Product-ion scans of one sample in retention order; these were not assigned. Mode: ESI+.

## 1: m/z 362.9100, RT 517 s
m/z:149.0235 ab:59
m/z:158.9632 ab:100
m/z:159.1148 ab:7
m/z:159.9644 ab:14
m/z:167.0256 ab:23
m/z:184.0650 ab:14
m/z:219.0624 ab:25
m/z:226.9500 ab:21
m/z:227.9508 ab:22
m/z:239.1807 ab:14
m/z:265.0721 ab:25
m/z:265.1434 ab:17
m/z:293.1179 ab:23
m/z:301.1037 ab:20
m/z:303.1931 ab:19
m/z:315.2312 ab:21
m/z:317.1492 ab:21
m/z:319.2615 ab:18
m/z:321.3024 ab:21
m/z:356.1609 ab:19
m/z:361.2424 ab:45

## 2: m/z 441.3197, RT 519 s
m/z:105.0746 ab:71
m/z:109.0965 ab:64
m/z:121.0631 ab:65
m/z:123.0750 ab:75
m/z:148.9673 ab:60
m/z:149.1301 ab:62
m/z:158.1103 ab:92
m/z:159.1204 ab:81
m/z:172.1185 ab:100
m/z:177.0515 ab:64
m/z:203.1051 ab:60
m/z:218.1274 ab:61
m/z:221.0174 ab:61
m/z:241.1925 ab:64
m/z:242.2043 ab:68
m/z:255.1267 ab:96
m/z:259.1510 ab:79
m/z:295.2249 ab:66
m/z:341.2345 ab:68
m/z:341.3080 ab:78
m/z:379.1740 ab:62
m/z:379.3407 ab:66
m/z:385.1694 ab:62
m/z:406.0563 ab:64
m/z:407.3688 ab:58
m/z:408.2650 ab:66
m/z:409.2830 ab:69
m/z:439.3141 ab:88

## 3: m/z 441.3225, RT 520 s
m/z:95.1038 ab:38
m/z:123.1060 ab:49
m/z:128.1362 ab:36
m/z:133.1339 ab:40
m/z:134.1371 ab:56
m/z:145.1328 ab:46
m/z:147.1493 ab:78
m/z:151.1843 ab:52
m/z:157.1323 ab:89
m/z:159.1547 ab:53
m/z:169.1396 ab:44
m/z:175.1799 ab:64
m/z:184.1081 ab:59
m/z:227.2305 ab:49
m/z:281.2885 ab:45
m/z:295.3092 ab:64
m/z:315.3016 ab:88
m/z:325.1734 ab:41
m/z:327.2477 ab:42
m/z:365.4037 ab:52
m/z:367.3999 ab:47
m/z:383.4148 ab:62
m/z:386.3904 ab:43
m/z:389.4088 ab:40
m/z:401.4366 ab:59
m/z:439.2722 ab:44
m/z:439.4119 ab:100
m/z:439.4558 ab:38

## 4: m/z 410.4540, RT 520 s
m/z:95.1058 ab:48
m/z:107.1065 ab:49
m/z:122.1274 ab:33
m/z:123.1082 ab:33
m/z:123.1435 ab:48
m/z:137.0877 ab:43
m/z:137.1716 ab:56
m/z:157.1348 ab:52
m/z:161.1294 ab:100
m/z:161.1774 ab:63
m/z:162.9765 ab:40
m/z:179.1431 ab:48
m/z:185.1196 ab:43
m/z:214.2732 ab:45
m/z:220.1960 ab:36
m/z:221.1599 ab:34
m/z:229.2481 ab:35
m/z:243.2349 ab:65
m/z:255.2391 ab:35
m/z:255.2614 ab:35
m/z:282.2341 ab:35
m/z:286.9078 ab:37
m/z:301.1974 ab:46
m/z:305.2421 ab:35
m/z:323.2524 ab:36
m/z:333.2228 ab:44
m/z:363.3594 ab:36
m/z:365.2970 ab:41

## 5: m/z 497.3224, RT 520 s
m/z:90.9935 ab:34
m/z:95.1135 ab:22
m/z:129.1023 ab:45
m/z:135.1441 ab:26
m/z:158.9991 ab:100
m/z:181.0878 ab:34
m/z:184.1107 ab:33
m/z:196.0044 ab:30
m/z:209.1502 ab:24
m/z:223.0672 ab:27
m/z:227.0002 ab:72
m/z:227.1824 ab:26
m/z:233.1309 ab:21
m/z:237.1566 ab:32
m/z:249.1231 ab:24
m/z:253.1574 ab:25
m/z:257.1761 ab:23
m/z:298.9804 ab:25
m/z:347.2615 ab:26
m/z:369.3176 ab:26
m/z:385.3030 ab:34
m/z:385.3621 ab:31
m/z:453.3709 ab:21
m/z:457.3975 ab:30
m/z:494.3755 ab:34
m/z:494.6808 ab:36
m/z:495.4461 ab:33
m/z:495.6730 ab:27

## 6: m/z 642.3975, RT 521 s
m/z:159.0016 ab:29
m/z:216.2092 ab:25
m/z:227.0025 ab:42
m/z:228.0112 ab:25
m/z:242.9883 ab:31
m/z:244.9718 ab:28
m/z:271.2878 ab:29
m/z:302.9929 ab:34
m/z:303.1454 ab:30
m/z:306.3420 ab:29
m/z:314.3469 ab:25
m/z:357.2278 ab:26
m/z:375.0120 ab:26
m/z:447.0194 ab:32
m/z:455.4797 ab:28
m/z:478.2934 ab:27
m/z:489.4490 ab:26
m/z:498.5887 ab:45
m/z:499.5714 ab:29
m/z:501.5709 ab:29
m/z:516.5872 ab:100
m/z:517.5927 ab:41
m/z:518.6053 ab:34
m/z:547.3375 ab:27
m/z:576.9904 ab:26
m/z:585.5801 ab:26
m/z:639.4766 ab:27
m/z:640.5654 ab:27

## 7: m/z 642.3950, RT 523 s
m/z:158.9617 ab:75
m/z:195.1015 ab:52
m/z:208.1241 ab:48
m/z:220.9338 ab:48
m/z:233.2165 ab:71
m/z:277.1699 ab:55
m/z:280.2531 ab:57
m/z:316.2319 ab:58
m/z:327.1686 ab:59
m/z:328.8844 ab:56
m/z:364.2894 ab:51
m/z:370.9134 ab:54
m/z:382.1976 ab:56
m/z:386.2391 ab:58
m/z:387.2880 ab:70
m/z:427.2587 ab:62
m/z:427.2957 ab:89
m/z:445.2651 ab:51
m/z:501.3849 ab:51
m/z:518.4903 ab:96
m/z:519.5092 ab:49
m/z:537.2399 ab:57
m/z:546.3751 ab:49
m/z:567.3812 ab:61
m/z:623.4998 ab:100
m/z:639.4279 ab:67
m/z:640.1226 ab:51
m/z:640.4458 ab:51

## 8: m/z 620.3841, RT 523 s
m/z:200.1260 ab:69
m/z:225.8866 ab:56
m/z:251.1300 ab:64
m/z:291.2298 ab:52
m/z:320.1547 ab:54
m/z:322.0591 ab:66
m/z:326.3088 ab:49
m/z:331.1983 ab:60
m/z:347.0221 ab:56
m/z:353.3009 ab:65
m/z:362.0593 ab:81
m/z:409.7690 ab:77
m/z:449.3268 ab:67
m/z:456.3953 ab:79
m/z:473.2400 ab:74
m/z:483.3501 ab:57
m/z:484.3838 ab:51
m/z:486.2559 ab:52
m/z:523.4023 ab:62
m/z:536.6266 ab:69
m/z:546.0262 ab:57
m/z:549.3423 ab:52
m/z:583.3827 ab:63
m/z:605.3824 ab:87
m/z:605.8998 ab:59
m/z:613.5907 ab:60
m/z:617.3932 ab:100
m/z:618.4399 ab:79

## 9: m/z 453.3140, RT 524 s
m/z:119.0819 ab:52
m/z:135.0420 ab:100
m/z:148.0469 ab:76
m/z:149.0583 ab:49
m/z:184.0668 ab:55
m/z:187.1387 ab:67
m/z:195.0700 ab:59
m/z:250.1489 ab:37
m/z:289.1434 ab:67
m/z:304.1558 ab:53
m/z:337.1522 ab:31
m/z:391.2716 ab:60
m/z:414.3400 ab:72
m/z:433.3210 ab:91
m/z:434.2992 ab:84
m/z:450.6545 ab:27
m/z:451.3228 ab:72

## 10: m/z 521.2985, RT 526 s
m/z:183.0625 ab:23
m/z:191.0940 ab:10
m/z:195.0872 ab:7
m/z:202.1579 ab:6
m/z:263.1214 ab:8
m/z:273.0498 ab:7
m/z:298.9762 ab:8
m/z:305.2441 ab:6
m/z:314.8526 ab:6
m/z:341.3122 ab:12
m/z:342.2997 ab:7
m/z:377.3065 ab:9
m/z:379.1604 ab:8
m/z:386.2618 ab:6
m/z:450.7404 ab:8
m/z:453.3301 ab:100
m/z:454.3349 ab:27
m/z:455.3277 ab:8
m/z:455.3381 ab:5
m/z:455.3534 ab:6
m/z:456.3562 ab:6
m/z:459.3158 ab:7
m/z:471.3446 ab:6
m/z:472.3347 ab:7
m/z:479.3446 ab:6
m/z:481.3173 ab:8
m/z:519.3386 ab:16
m/z:519.4674 ab:7

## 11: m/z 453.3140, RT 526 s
m/z:95.0888 ab:100
m/z:137.0996 ab:65
m/z:138.0590 ab:72
m/z:153.0903 ab:69
m/z:166.0625 ab:86
m/z:176.1148 ab:77
m/z:184.0678 ab:66
m/z:189.1242 ab:66
m/z:195.0988 ab:65
m/z:202.9060 ab:49
m/z:234.1262 ab:95
m/z:259.1310 ab:83
m/z:296.8882 ab:85
m/z:301.1453 ab:86
m/z:317.1635 ab:72
m/z:385.2503 ab:49
m/z:386.2314 ab:71
m/z:388.1503 ab:80
m/z:397.2486 ab:60
m/z:404.0004 ab:71
m/z:407.1547 ab:72
m/z:412.3313 ab:48
m/z:419.3318 ab:58
m/z:420.4982 ab:54
m/z:437.2263 ab:86
m/z:439.3762 ab:46
m/z:447.8391 ab:51
m/z:450.8851 ab:68

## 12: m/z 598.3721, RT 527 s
m/z:117.0865 ab:33
m/z:158.9718 ab:30
m/z:197.0803 ab:29
m/z:200.9583 ab:48
m/z:305.1961 ab:27
m/z:307.9489 ab:37
m/z:308.1655 ab:29
m/z:313.2627 ab:30
m/z:354.3006 ab:35
m/z:367.1516 ab:28
m/z:387.3234 ab:31
m/z:394.8801 ab:39
m/z:404.2685 ab:29
m/z:430.9238 ab:29
m/z:462.4015 ab:29
m/z:463.3349 ab:43
m/z:465.3505 ab:45
m/z:480.3278 ab:35
m/z:487.2704 ab:35
m/z:529.6330 ab:37
m/z:533.3126 ab:29
m/z:535.2677 ab:30
m/z:560.2695 ab:35
m/z:581.3274 ab:37
m/z:582.5516 ab:44
m/z:595.3777 ab:31
m/z:595.4475 ab:31
m/z:596.3879 ab:100

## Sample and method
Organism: Acropora yongei
Acquired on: maXis
Method: C18 UPLC, positive ESI, maXis Q-TOF
Material: coral tissue extract
Extract: 70% methanol
Title: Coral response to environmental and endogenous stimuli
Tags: coral, bleaching, growth, ontogeny
MassIVE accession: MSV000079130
